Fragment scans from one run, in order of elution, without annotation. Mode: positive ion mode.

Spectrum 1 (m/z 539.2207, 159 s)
- ++++ (>50%): 271.1104 345.0996 283.1576 489.5196 287.0901 377.1824 435.6721 500.9897 355.1083 121.0414 209.0965 489.4826 498.5117 470.0922

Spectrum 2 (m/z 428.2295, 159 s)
- ++++ (>50%): 426.2741 406.7518 253.0778 209.0764 381.1833 186.0815 97.0077 95.0886 417.7296 125.0021 104.1109 134.0477 419.2155 218.1505

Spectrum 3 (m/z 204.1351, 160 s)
- ++ (5-20%): 161.0040 202.1680 91.0513 171.0546 149.0970 132.9739 186.1196 130.0073 159.0756 103.0759
- +++ (20-50%): 159.1217 83.0727 163.0813
- ++++ (>50%): 158.1178

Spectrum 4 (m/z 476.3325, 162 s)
- ++ (5-20%): 387.2527 157.1264 420.2796 221.1499 316.1583 137.0620 266.1721 443.1516 296.1225 451.3709 461.2852
- +++ (20-50%): 460.2830 133.0848
- ++++ (>50%): 459.2799

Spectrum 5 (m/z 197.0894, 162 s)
- +++ (20-50%): 151.1966
- ++++ (>50%): 158.0008 137.0364 126.9487 154.9389 106.9895 133.0863 145.0906 160.1743

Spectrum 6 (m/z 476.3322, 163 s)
- ++ (5-20%): 461.2834 415.2560 438.8057 221.1371 401.0688 178.1182 460.3401 419.2646 311.8493
- +++ (20-50%): 460.2866 133.0874 177.1115 327.2033
- ++++ (>50%): 459.2812

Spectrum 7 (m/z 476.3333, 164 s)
- ++ (5-20%): 297.1522 194.0734 177.1115 139.0942 200.0459 453.7208 245.1785 337.1608 186.1006 313.0876
- +++ (20-50%): 460.2748 474.0314 230.1114
- ++++ (>50%): 459.2790

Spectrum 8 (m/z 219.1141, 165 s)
- +++ (20-50%): 201.0905 160.0511 201.1366 110.1204 144.0618 155.0629 131.0442 160.1795 174.9863 137.0598 158.0708 173.0594
- ++++ (>50%): 174.0681 217.1060

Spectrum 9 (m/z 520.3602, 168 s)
- ++ (5-20%): 221.1427 279.1144 206.8922 500.2883 195.1226 505.2977 177.1125
- +++ (20-50%): 133.0853 504.3066 309.1847 265.1675 219.1056 459.2881
- ++++ (>50%): 503.3073

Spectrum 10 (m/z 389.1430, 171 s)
- ++++ (>50%): 192.0452 386.2235 387.1385 266.1267 371.1713 358.6949 201.0942 175.0731 186.0869 346.1244 329.0359 180.2133 255.2669 332.1948

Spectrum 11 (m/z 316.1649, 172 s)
- ++++ (>50%): 305.1605 298.0777 153.0793 278.0882 313.1297 242.0010 279.1453 309.6707 287.1138 157.0790 200.0965 208.0985 282.0446 305.0862

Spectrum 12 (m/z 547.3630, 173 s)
- +++ (20-50%): 265.1652 531.1816 281.7207 271.0778 340.1234 140.0110 432.0992 285.1817 291.1169 405.0601 490.7755
- ++++ (>50%): 133.0874 219.1263 545.1979

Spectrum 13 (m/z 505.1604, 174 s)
- ++++ (>50%): 482.2339 151.0352 476.8780 501.7609 487.0529 330.1453 130.0392 249.1204 181.0480 503.0723 209.0794 457.4971 116.0667 502.1176

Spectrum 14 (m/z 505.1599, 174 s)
- ++++ (>50%): 280.0896 319.0951 460.2720 466.1397 211.0810 377.2808 503.2149 218.1035 327.0932 462.1354 165.0517 209.1557 229.0710 160.1366

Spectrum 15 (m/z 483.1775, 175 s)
- ++ (5-20%): 283.0807 151.0398 232.1019 124.0506 249.0812 325.0915 462.8458 282.1115 155.0678 139.0378
- +++ (20-50%): 343.1028 231.0641 182.0533
- ++++ (>50%): 181.0514

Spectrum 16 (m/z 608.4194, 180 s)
- ++ (5-20%): 547.3287 562.7659 592.3564 540.2551 503.3133 518.2672 264.1630 265.1690 176.0250 308.1526 272.1041 315.1154 339.1733
- ++++ (>50%): 591.3582

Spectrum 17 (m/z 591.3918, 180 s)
- +++ (20-50%): 193.0876 278.9616
- ++++ (>50%): 133.0853 177.1098 149.0898 331.1257 125.9685 378.0968 208.9469 480.1120 137.0574 309.1609 397.2398 456.1017

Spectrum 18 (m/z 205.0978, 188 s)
- +++ (20-50%): 148.0540 119.0876 203.0745 117.0743 115.0561 190.0631 191.0687 145.0654 122.0902 129.0719 131.0464 152.0788 172.0477
- ++++ (>50%): 173.0578

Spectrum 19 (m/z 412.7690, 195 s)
- +++ (20-50%): 410.1703 265.9156 403.2154 269.0238 329.1946 367.1068
- ++++ (>50%): 404.7366 404.2247 410.2250 208.1192 411.2240 133.0848 393.7649 178.1222

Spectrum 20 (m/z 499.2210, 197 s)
- ++++ (>50%): 301.1158 77.9539 390.1916 456.2336 85.0817 271.0970 443.2816 173.0960 350.1085 451.0963 497.3084 177.1092 279.1113 299.0715

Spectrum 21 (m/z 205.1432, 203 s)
- ++ (5-20%): 105.1001
- +++ (20-50%): 169.0823 165.9606
- ++++ (>50%): 163.1474 133.0106 178.1203 145.0667 121.0939 130.0845 164.0434 144.9972 195.0337

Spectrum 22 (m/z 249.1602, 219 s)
- +++ (20-50%): 173.8429 247.1328
- ++++ (>50%): 134.9131 230.0840 112.0415 195.1698 207.1013 231.0964 204.0824 205.1242 247.0890 247.1672 236.0446 215.1218

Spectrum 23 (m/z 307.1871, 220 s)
- ++++ (>50%): 131.0490 225.9971 99.0469 147.0836 244.9446 249.0417 117.0700 144.0593 107.0483 271.1562 305.2182 187.1136 235.1313 247.1265

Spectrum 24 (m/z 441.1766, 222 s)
- ++++ (>50%): 177.1098 439.2387 439.1941 144.0784 438.2568 383.1868 156.1003 199.1219 336.2550 155.0950 237.0915 135.0842 306.1159 216.1037

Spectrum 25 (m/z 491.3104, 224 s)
- ++++ (>50%): 469.9542 353.1946 284.1407 303.1844 417.1564 133.0693 95.0498 474.5677 479.2360 227.1294 222.0713 433.1462 165.1182 199.1714

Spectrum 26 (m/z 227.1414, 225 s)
- ++ (5-20%): 121.1048 163.1473 181.1227 168.0152
- +++ (20-50%): 210.1210 139.0096 136.9711 163.1168 219.0537 221.0256 208.0847 225.1482 189.0795
- ++++ (>50%): 209.1179

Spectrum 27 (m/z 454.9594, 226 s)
- ++ (5-20%): 423.2998 168.1158 177.1085 296.2354 150.0950 146.0919 237.0730 215.1714 209.1454 210.1163 339.1805
- +++ (20-50%): 435.2712 452.2751
- ++++ (>50%): 453.2836

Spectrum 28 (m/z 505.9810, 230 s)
- ++++ (>50%): 254.1424 500.6909 459.2432 205.0849 261.1119 271.1626 482.9632 503.3439 80.9193 265.8279 307.8521 338.8653 365.1799 277.1462

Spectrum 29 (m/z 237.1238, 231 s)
- ++++ (>50%): 109.1014 149.1311 176.1068 201.0772 121.0501 227.1113 135.0402 187.1635 220.1006 225.0557 97.9882 235.1283 221.1499 96.8881

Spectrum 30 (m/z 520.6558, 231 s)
- +++ (20-50%): 177.1142 351.2076 499.4896 190.1181 239.1492 309.7126 353.7220 375.7284 518.9599 294.8328
- ++++ (>50%): 243.1538 265.1644 221.1411 518.9783

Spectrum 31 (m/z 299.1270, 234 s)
- +++ (20-50%): 172.1051 230.9573 155.1049 178.0719 118.0907 91.0571 267.0853 189.0796 192.0934 188.0849 209.0764
- ++++ (>50%): 279.1349 297.1497 199.0771

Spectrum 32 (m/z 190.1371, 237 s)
- ++ (5-20%): 173.8351
- ++++ (>50%): 110.0138 128.0498 155.0132 150.9593 166.9850 149.9780 126.9510 187.9238 167.9843

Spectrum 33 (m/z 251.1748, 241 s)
- +++ (20-50%): 230.0843 232.0744 235.2384 155.0009 84.0405 193.9792 235.1682 101.1174 215.9986
- ++++ (>50%): 249.1441 220.1008 231.1117 160.9764 233.0793

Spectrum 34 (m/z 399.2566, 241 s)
- ++++ (>50%): 384.3566 291.0795 239.0414 303.0806 363.8279 203.1172 315.0626 226.0811 234.1926 264.1988 350.9283 301.2161 299.1852 397.1840

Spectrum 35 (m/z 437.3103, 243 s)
- +++ (20-50%): 214.9587 236.1489 141.0869 209.1629 333.1716 310.1474
- ++++ (>50%): 435.2592 435.2395 377.2348 423.0139 435.7100 127.0700 417.2688 319.1451

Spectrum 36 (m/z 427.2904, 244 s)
- ++++ (>50%): 425.2433 348.2196 127.0811 267.1570 259.0679 277.1533 251.1000 391.2539 409.2564 107.0843 186.8725 332.2314 106.0735 151.0768

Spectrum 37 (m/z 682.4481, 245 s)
- ++++ (>50%): 133.0863 679.4096 680.8560 379.4252 645.4982 329.8125 137.0527 146.0919 632.8749 313.1631 284.1708 359.1398 454.6748 647.2437

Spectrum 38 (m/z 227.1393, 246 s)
- ++ (5-20%): 153.0892
- ++++ (>50%): 209.1609 191.1410 225.1107 169.1186 225.0618 100.9434 151.1135 181.1336 225.1394 142.0197

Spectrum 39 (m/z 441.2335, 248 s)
- ++++ (>50%): 222.1070 336.2588 425.2226 132.1079 423.2387 421.8193 280.0197 402.1216 438.3098 221.0435 323.0854 403.8194 232.1317 207.0785

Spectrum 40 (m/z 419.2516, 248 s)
- +++ (20-50%): 232.1353 181.0479 383.2093 213.1100 157.0841 417.2227 231.0965 261.1154 251.1441
- ++++ (>50%): 245.1390 401.2180 227.1292 231.1270 402.2110

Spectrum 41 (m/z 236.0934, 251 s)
- ++++ (>50%): 145.0184 155.0736 163.0747 222.0891 203.1312 108.0439 127.0003 168.8986 219.0950 219.1413 162.0081 105.0317 216.0832 157.0765

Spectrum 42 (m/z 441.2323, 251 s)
- ++++ (>50%): 215.1044 361.2018 203.0603 236.0778 191.1265 296.1533 239.0351 161.0546 416.1611 310.1260 204.0455 289.1033 439.2631 232.0503

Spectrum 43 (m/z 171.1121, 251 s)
- +++ (20-50%): 125.0945 148.9756
- ++++ (>50%): 107.0883 127.0698 99.0429 112.8751 152.9906 128.9499 169.0460 147.0798 153.0891

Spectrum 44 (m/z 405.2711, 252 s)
- +++ (20-50%): 209.0820 370.2298 309.2854 269.1511 368.2545 296.2306 167.1058 218.1531 246.1358 307.1019 363.1331
- ++++ (>50%): 387.2379 217.1443 388.2384

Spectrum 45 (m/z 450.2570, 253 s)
- ++ (5-20%): 275.1456 435.1446 345.9910 357.1022 126.1070 339.0596 389.1682
- +++ (20-50%): 448.2409 281.8941 263.9753 111.0522 124.0538 277.1064
- ++++ (>50%): 433.2073

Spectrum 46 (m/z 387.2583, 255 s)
- ++++ (>50%): 155.1124 133.0657 261.2376 294.9252 165.0875 337.2374 290.9673 339.1294 167.1162 255.1525 173.0908 323.0889 369.1293 171.1041

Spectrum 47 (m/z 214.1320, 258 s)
- +++ (20-50%): 196.1217
- ++++ (>50%): 146.1712 124.9654 153.1284 154.0533 203.0687 101.9053 191.7735 195.0697

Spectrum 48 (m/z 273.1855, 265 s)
- +++ (20-50%): 189.0740 107.0512 271.1527 147.0835 271.1953 123.1191 179.1115 139.1057 125.0988 165.0694 228.1109 152.9462 209.1107
- ++++ (>50%): 227.1277

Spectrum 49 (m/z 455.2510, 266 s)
- ++++ (>50%): 175.0881 362.3941 453.2584 168.1055 144.0832 411.0332 233.0991 436.2994 281.2329 238.1436 309.1700 421.2714 133.0643 191.0659

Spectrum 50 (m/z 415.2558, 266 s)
- ++++ (>50%): 124.0771 224.1073 155.1048 389.2485 153.0620 313.2035 381.2258 183.0992 227.1273 311.1922 386.1334 413.2043 267.0909 263.0922

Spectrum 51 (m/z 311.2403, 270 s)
- ++++ (>50%): 153.1259 309.1698 255.1618 179.0556 276.1731 242.2083 277.0966 222.1156 213.1270 249.2112 149.1285 193.2368 161.0974 293.2162

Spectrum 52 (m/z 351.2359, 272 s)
- +++ (20-50%): 227.0961 143.0006 335.2481 341.1071 223.1696 348.7539 158.1231 250.2205 335.1862 349.1628 161.0619 221.1586 198.0073
- ++++ (>50%): 349.2002

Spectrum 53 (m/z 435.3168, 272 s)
- +++ (20-50%): 211.1299 325.1449 103.0515 279.1009 305.1727 319.1515 227.1381
- ++++ (>50%): 433.2460 255.2282 237.2260 425.1603 338.7259 152.8182 433.2154

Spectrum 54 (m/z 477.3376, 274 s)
- +++ (20-50%): 246.1794 121.0654 221.1202 227.1082 137.0619
- ++++ (>50%): 475.2614 475.1580 335.1791 299.0162 250.0790 475.2099 293.1334 374.2253 317.2029

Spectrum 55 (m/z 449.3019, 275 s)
- +++ (20-50%): 447.2719 391.1314 447.1621 159.0404 360.2303 191.1099 277.1629 259.1581 283.1551 419.0238 121.1036 429.2567
- ++++ (>50%): 447.2375 430.2537

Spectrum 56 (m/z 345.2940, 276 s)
- ++ (5-20%): 343.1895 198.0410 195.0363 110.0910 207.0639 239.0010 171.1117 316.8414 247.1107 107.1212 281.2128 306.0947 149.8414
- ++++ (>50%): 226.2177

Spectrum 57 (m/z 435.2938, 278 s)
- +++ (20-50%): 149.0605 415.2357 251.8192 433.7508 245.1436 376.9752 417.2531 123.0308 375.0111 286.1298 378.1346 163.1498
- ++++ (>50%): 433.2494 433.2174

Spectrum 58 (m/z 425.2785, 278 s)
- +++ (20-50%): 199.1404 307.0949
- ++++ (>50%): 423.2602 407.2429 423.2282 423.0582 247.1483 398.2556 393.2240 149.0605 387.1350 387.1859 166.1220 423.7461

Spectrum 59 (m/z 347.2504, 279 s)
- +++ (20-50%): 227.2251 347.2505 195.1085 151.9682 245.0441 258.0978 252.1413 274.7165 287.1606 332.2960 345.2808 301.1016 338.1366
- ++++ (>50%): 287.1969

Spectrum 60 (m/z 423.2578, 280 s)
- ++++ (>50%): 421.2903 421.2563 421.2137 274.1462 135.0054 245.1874 365.2825 275.1331 403.6748 420.2813 210.9940 333.1418 333.2399 362.2044

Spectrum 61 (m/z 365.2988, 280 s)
- +++ (20-50%): 126.0644 298.9745 199.0980 355.1977 120.0230 334.2176 353.6541 177.1141 363.1820 204.8504 267.1206
- ++++ (>50%): 307.2759 262.2154 240.2344

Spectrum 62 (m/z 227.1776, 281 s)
- ++ (5-20%): 154.8841
- +++ (20-50%): 120.0928 209.0846 173.1297 202.0177 183.1448 193.1536 126.9597 225.1718 225.2255 181.1585 102.9747 182.0825
- ++++ (>50%): 163.1505

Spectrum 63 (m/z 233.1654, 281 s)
- +++ (20-50%): 191.1252 84.8706 181.0448
- ++++ (>50%): 157.0238 194.0064 196.0714 211.1182 155.9683 176.9817 231.0506 144.0806 177.1009 190.1096

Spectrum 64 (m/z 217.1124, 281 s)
- ++++ (>50%): 111.0451 186.0920

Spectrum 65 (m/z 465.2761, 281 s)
- ++++ (>50%): 463.2716 351.1698 413.1657 256.8109 240.2454 231.0631 265.1403 287.1773 462.3655 463.5584 315.1607 350.6703 417.3019 427.1649

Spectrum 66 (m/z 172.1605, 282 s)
- +++ (20-50%): 133.0379
- ++++ (>50%): 119.0853 122.0856 155.1047 128.9836 163.0862 109.0993 154.0655 132.0025 135.1187 98.0728

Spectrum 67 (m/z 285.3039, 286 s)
- ++++ (>50%): 106.0853 268.1888 207.0986 164.9800 170.1292 241.0731 243.0918 123.0816 242.2517 167.1496 134.9616 209.1511 240.2326 265.1244

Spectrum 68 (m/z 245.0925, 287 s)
- ++ (5-20%): 93.0849
- +++ (20-50%): 137.0247 243.1787 181.1655 139.0940
- ++++ (>50%): 217.1199 187.1280 147.0966 189.0412 125.9595 201.0489

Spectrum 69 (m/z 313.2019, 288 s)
- ++++ (>50%): 277.2123 171.1038 280.2596 223.0358 97.1016 159.0227 162.8499 261.1217 273.0138 167.1134 265.1434 149.1041 141.0062 253.1407

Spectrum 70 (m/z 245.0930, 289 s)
- ++ (5-20%): 179.8232
- +++ (20-50%): 111.0787 190.1672 243.0885
- ++++ (>50%): 192.0903 187.1115 225.1121 185.1215 226.1853 123.9994 137.0548 199.1767 186.9455

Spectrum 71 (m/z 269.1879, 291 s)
- +++ (20-50%): 202.9921 179.0450 211.1098 143.0840 153.0939 253.1125 141.0678 179.1169 267.1543 125.0944
- ++++ (>50%): 223.1289 260.1707 252.1920 158.9651

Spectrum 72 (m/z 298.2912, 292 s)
- ++ (5-20%): 111.1334 245.1503 281.2614 250.2511 123.1192 151.1501 225.0408 165.0133 111.0851 245.2313 196.9560 262.2545
- +++ (20-50%): 257.2527
- ++++ (>50%): 280.2645

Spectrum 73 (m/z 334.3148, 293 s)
- +++ (20-50%): 298.2757 289.1507 109.1077 286.1535 332.2819 280.2628 189.1672 332.1912 102.0541 123.1148 310.1576 93.0676
- ++++ (>50%): 316.2857 317.2900

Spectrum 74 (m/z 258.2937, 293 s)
- ++ (5-20%): 165.8836
- +++ (20-50%): 218.1476 250.0131 238.1867 225.0706
- ++++ (>50%): 214.1219 210.1481 139.1481 106.0550 181.1736 195.1449 170.0047

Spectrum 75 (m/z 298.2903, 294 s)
- +++ (20-50%): 180.1839 106.0673 258.1237 239.2043 249.0857 238.1436 127.0765 280.3060 111.1145 121.1026 228.1742
- ++++ (>50%): 280.2584 257.2516 239.2366

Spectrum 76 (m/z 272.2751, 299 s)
- +++ (20-50%): 255.2519 211.0607 207.1357 224.2474 225.2528 137.1389 109.0641 117.0592 211.1041 225.2199 160.1265 163.8038 142.1240
- ++++ (>50%): 254.2502

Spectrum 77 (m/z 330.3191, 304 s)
- ++ (5-20%): 295.2828 328.1847 319.6570 264.1437 303.1602 266.2827 261.0833 129.0923 252.9956 171.1666 264.2763 135.0866
- +++ (20-50%): 312.2916
- ++++ (>50%): 294.2787

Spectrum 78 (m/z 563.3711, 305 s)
- +++ (20-50%): 561.2916 560.3239 485.4120 309.1599 256.1742 117.0336 364.2306 514.1172 306.1859 267.1181 529.3123 191.0717 203.0690
- ++++ (>50%): 561.3391

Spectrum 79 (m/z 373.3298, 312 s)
- +++ (20-50%): 331.2234 334.1927 311.2485 342.2405 147.0822 329.2778 246.0797 146.0823 139.1669 314.2082
- ++++ (>50%): 254.2384 313.2137 253.2174 315.2213

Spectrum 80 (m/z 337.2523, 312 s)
- ++++ (>50%): 235.1222 296.1739 277.1100 195.1004 281.1630 179.1063 237.0731 135.0033 323.2570 135.0842 301.1675 293.2086 256.1516 294.1772

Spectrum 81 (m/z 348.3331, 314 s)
- ++++ (>50%): 173.1302 305.1524 161.2113 169.1962 315.1368 289.1306 109.0288 345.1997 307.2487 128.8912 205.1216 325.1563 235.8584 184.0755

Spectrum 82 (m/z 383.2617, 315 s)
- ++ (5-20%): 303.6940 308.1283
- +++ (20-50%): 231.0269 186.0571 297.0754 293.1508 325.9929 264.0984 190.9148 262.0553 320.6897 367.2444 153.0547
- ++++ (>50%): 381.2585

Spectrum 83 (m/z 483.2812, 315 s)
- ++++ (>50%): 240.1348 153.0892 456.1614 170.0723 388.1934 147.1161 217.0380 196.9645 465.3109 188.1013 423.7056 323.2070 293.2189 357.2116

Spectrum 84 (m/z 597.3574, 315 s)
- +++ (20-50%): 421.1860 562.0252 155.0703 597.3565 594.3476 489.1984 311.2346 353.2008 209.0477 251.2009 551.8207 314.1483 274.1334
- ++++ (>50%): 595.3478

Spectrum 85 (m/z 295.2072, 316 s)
- +++ (20-50%): 195.1060 293.2136 169.1677 218.7683 249.0921 290.0855 163.1424 149.0995 241.2123 155.0207 265.2121 131.0874
- ++++ (>50%): 160.1316 293.2469

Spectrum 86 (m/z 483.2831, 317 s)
- ++++ (>50%): 481.2598 209.0505 167.1034 475.2554 291.1982 173.9926 216.8562 253.1507 425.2635 447.2804 349.2451 167.0828 237.1406 295.1542

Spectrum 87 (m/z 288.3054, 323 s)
- + (<5%): 219.1805 185.1462 140.1052 154.1176
- ++ (5-20%): 252.2696 240.2685 144.1072 142.0814 97.0979 139.0449 95.0867 226.2486
- +++ (20-50%): 271.2845
- ++++ (>50%): 270.2796

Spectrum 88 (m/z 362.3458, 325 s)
- +++ (20-50%): 283.1284 120.0646 249.1422 303.1877 279.2735 137.1296 227.1174 263.1290 326.2992 77.0062 247.1266 306.2482 360.1814
- ++++ (>50%): 344.3124

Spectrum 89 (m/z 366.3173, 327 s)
- +++ (20-50%): 305.2079
- ++++ (>50%): 267.1699 325.9102 225.1215 258.8661 286.2714 227.1984 364.2188 281.0729 195.1004 161.0849 250.1768 364.3289 181.0505

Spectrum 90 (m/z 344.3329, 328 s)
- ++ (5-20%): 278.2821 279.2932 276.2637 103.0436 163.0755 288.1332 263.2874 329.2492 325.2017 280.3023 284.1542
- +++ (20-50%): 309.2997 326.3053
- ++++ (>50%): 308.2946

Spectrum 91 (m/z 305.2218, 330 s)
- +++ (20-50%): 121.1027 303.1566 247.1391
- ++++ (>50%): 244.9945 222.2404 303.6974 177.0138 212.2362 265.1634 133.1047 106.8599 231.2114 266.1559 217.0702

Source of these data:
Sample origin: Homo sapiens
Mass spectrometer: maXis
Preparation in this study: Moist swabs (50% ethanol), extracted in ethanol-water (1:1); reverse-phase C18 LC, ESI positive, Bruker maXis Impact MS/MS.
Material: skin swab
Clinical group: healthy
Extract: ethanol-water (1:1)
Method: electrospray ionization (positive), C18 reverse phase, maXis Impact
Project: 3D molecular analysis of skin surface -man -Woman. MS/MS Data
